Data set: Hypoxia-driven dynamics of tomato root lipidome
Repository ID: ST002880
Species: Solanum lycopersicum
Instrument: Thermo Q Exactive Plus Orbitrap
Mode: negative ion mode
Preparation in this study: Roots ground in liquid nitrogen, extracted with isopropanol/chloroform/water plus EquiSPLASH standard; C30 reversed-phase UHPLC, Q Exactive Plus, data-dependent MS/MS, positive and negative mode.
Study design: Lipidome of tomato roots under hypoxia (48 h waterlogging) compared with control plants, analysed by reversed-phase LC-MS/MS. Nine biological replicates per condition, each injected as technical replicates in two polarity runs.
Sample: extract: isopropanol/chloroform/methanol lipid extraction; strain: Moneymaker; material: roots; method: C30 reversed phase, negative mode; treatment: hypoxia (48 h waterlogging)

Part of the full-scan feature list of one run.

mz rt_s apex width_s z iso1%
303.8985 685 9.2e4 7 1 26
101.9400 685 8.6e4 13 - -
224.8798 685 8.6e4 14 - -
213.9101 685 8.5e4 8 - -
780.5399 685 7.5e4 6 - -
342.8551 685 7.4e4 9 - -
199.8503 685 6.9e4 7 - -
142.9278 685 2.9e5 4 - -
750.5074 685 1.5e5 8 1 51
121.0281 685 1.3e5 23 - -
158.9898 685 9.3e4 12 - -
257.9085 685 7.2e4 10 - -
218.8774 685 6.6e4 17 - -
770.4980 686 1.5e5 11 1 46
796.5132 687 2.4e5 7 1 49
248.9602 688 1.1e5 8 - -
116.9197 689 2.5e5 2 - -
112.9458 691 8.1e4 13 - -
113.0236 692 7.6e4 2 - -
112.9802 692 7.2e4 10 - -
602.4825 693 1.1e5 6 1 32
705.4718 693 8.5e4 7 - -
121.0281 694 8.1e4 11 1 15
889.5299 697 9.0e4 4 1 45
113.0223 699 6.4e4 2 - -
113.0230 703 7.7e4 2 - -
742.5479 707 4.7e5 8 1 42
985.6106 707 3.9e5 6 1 50
113.9875 708 1.9e5 3 - -
112.9797 708 6.6e4 4 - -
959.5949 709 4.4e5 7 1 52
113.0230 709 9.6e4 3 - -
149.9357 710 3.4e5 39 - -
719.4873 710 1.7e5 12 1 42
578.4193 710 1.2e5 7 1 35
113.9875 711 2.8e5 3 - -
113.0232 712 1.2e5 4 - -
112.9801 712 7.9e4 6 - -
226.9780 712 6.9e4 14 - -
742.4756 712 6.8e4 14 - -
113.9875 713 3.1e5 2 - -
669.4505 713 5.4e5 12 1 44
100.9321 713 5.3e5 15 - -
696.4693 713 5.1e5 15 1 24
784.5137 713 3.3e5 7 1 53
117.9350 713 1.7e5 38 - -
112.9804 713 9.6e4 7 - -
657.4503 713 6.6e4 13 - -
741.4716 714 1.5e5 15 - -
103.0386 714 1.0e5 88 - -
145.9301 714 7.3e4 13 - -
112.9874 714 6.6e4 15 - -
146.9224 715 1.5e5 77 - -
112.9458 715 1.1e5 7 - -
112.9883 715 1.0e5 21 - -
715.4561 715 1.0e5 14 1 37
886.5355 715 3.4e5 6 1 63
840.5454 715 2.6e5 9 1 53
113.9248 715 1.3e5 19 - -
814.5609 715 8.4e4 9 1 47
726.5504 716 1.2e5 7 1 48
758.4980 716 4.0e5 9 1 47
116.9195 716 2.7e5 3 - -
790.5516 716 1.0e5 13 1 28
762.5304 716 6.4e4 7 1 49
859.5343 717 1.8e5 11 1 53
767.5317 717 1.7e5 6 1 46
112.9803 717 9.0e4 11 - -
113.9875 717 2.9e5 6 - -
121.0281 718 1.0e5 45 - -
100.9321 718 5.0e5 4 - -
113.0227 718 1.1e5 6 - -
112.9804 718 7.6e4 17 - -
385.3597 719 1.0e5 13 - -
429.3585 721 1.2e5 13 1 34
497.3461 721 7.9e4 13 - -
951.2344 723 1.8e5 6 1 90
113.0232 725 8.8e4 4 - -
116.9195 725 2.4e5 11 - -
134.8934 725 1.8e5 10 - -
116.9197 726 2.3e5 2 - -
604.4949 726 8.4e4 13 1 43
100.9321 727 4.8e5 7 - -
112.9809 727 6.2e4 6 - -
134.8934 728 1.9e5 9 - -
561.5231 730 8.0e4 9 1 31
829.5664 730 2.1e5 6 1 35
760.5577 732 7.7e4 8 - -
113.0228 732 7.6e4 6 - -
831.5303 734 1.0e5 7 - -
100.9321 734 4.4e5 3 - -
715.5019 734 8.9e4 8 - -
845.4281 735 1.1e5 7 1 51
767.5311 735 6.6e4 9 - -
598.5055 736 2.7e5 8 1 38
742.5028 737 2.3e5 8 1 45
666.4929 738 1.6e5 6 1 37
116.9197 738 2.8e5 3 - -
595.4216 739 1.5e5 5 1 37
112.9800 739 8.4e4 7 - -
